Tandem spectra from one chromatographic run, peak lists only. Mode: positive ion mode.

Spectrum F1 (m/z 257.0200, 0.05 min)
{"mz_values": [84.9135, 111.0892, 140.0684, 189.0312, 205.9937],
 "intensity_values": [52, 999, 193, 360, 54]}

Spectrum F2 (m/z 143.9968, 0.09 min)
{"mz_values": [84.9598, 97.0076, 102.9484, 102.9701, 120.0234, 120.9811, 121.9664, 122.0192],
 "intensity_values": [999, 92, 42, 181, 237, 75, 57, 294]}

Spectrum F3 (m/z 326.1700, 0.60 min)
{"mz_values": [55.9754, 59.9496, 67.9848, 70.0654, 71.0557, 84.0809, 212.9207, 326.1696],
 "intensity_values": [51, 67, 63, 134, 62, 111, 70, 999]}

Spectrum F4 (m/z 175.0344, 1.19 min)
{"mz_values": [51.0524, 128.8811, 146.0600, 147.0446, 147.0637, 175.0341],
 "intensity_values": [49, 55, 999, 77, 122, 308]}

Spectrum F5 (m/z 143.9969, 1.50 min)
{"mz_values": [84.9598, 97.0074, 102.9701, 120.0234, 120.9806, 121.9660, 122.0191],
 "intensity_values": [999, 92, 206, 297, 58, 45, 310]}

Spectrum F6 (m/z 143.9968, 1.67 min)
{"mz_values": [84.9598, 97.0076, 102.9702, 120.0235, 120.9809, 122.0192],
 "intensity_values": [999, 97, 156, 214, 50, 273]}

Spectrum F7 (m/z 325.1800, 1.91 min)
{"mz_values": [84.8750, 101.0602, 102.9139, 207.1129, 264.3018, 325.1760],
 "intensity_values": [53, 80, 64, 494, 80, 999]}

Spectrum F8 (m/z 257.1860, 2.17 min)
{"mz_values": [73.3642, 110.3255, 140.0684, 216.3740, 257.1858],
 "intensity_values": [48, 54, 380, 65, 999]}

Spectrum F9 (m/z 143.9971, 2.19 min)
{"mz_values": [84.9598, 97.0076, 102.9702, 120.0236, 120.9806, 121.9660, 122.0191],
 "intensity_values": [999, 176, 204, 349, 57, 64, 400]}

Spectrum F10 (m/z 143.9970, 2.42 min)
{"mz_values": [78.9972, 84.9598, 97.0075, 102.9701, 120.0235, 120.9806, 121.9660, 122.0191],
 "intensity_values": [51, 999, 126, 154, 330, 65, 74, 435]}

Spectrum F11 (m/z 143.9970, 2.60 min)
{"mz_values": [72.0810, 84.9598, 97.0075, 102.9701, 120.0236, 121.9662, 122.0193],
 "intensity_values": [82, 999, 162, 123, 392, 109, 474]}

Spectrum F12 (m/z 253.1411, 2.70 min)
{"mz_values": [56.0509, 73.9921, 95.9528, 118.1383, 125.1108, 128.9203, 149.0707, 231.0536, 239.1023, 253.1408],
 "intensity_values": [16, 20, 24, 23, 21, 22, 112, 29, 131, 999]}

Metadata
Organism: Rattus
Instrument: Q Exactive
Preparation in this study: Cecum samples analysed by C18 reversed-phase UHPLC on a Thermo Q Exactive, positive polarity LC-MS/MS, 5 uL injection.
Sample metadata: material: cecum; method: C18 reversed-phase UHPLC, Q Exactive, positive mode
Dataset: SEED - Rat Cecum
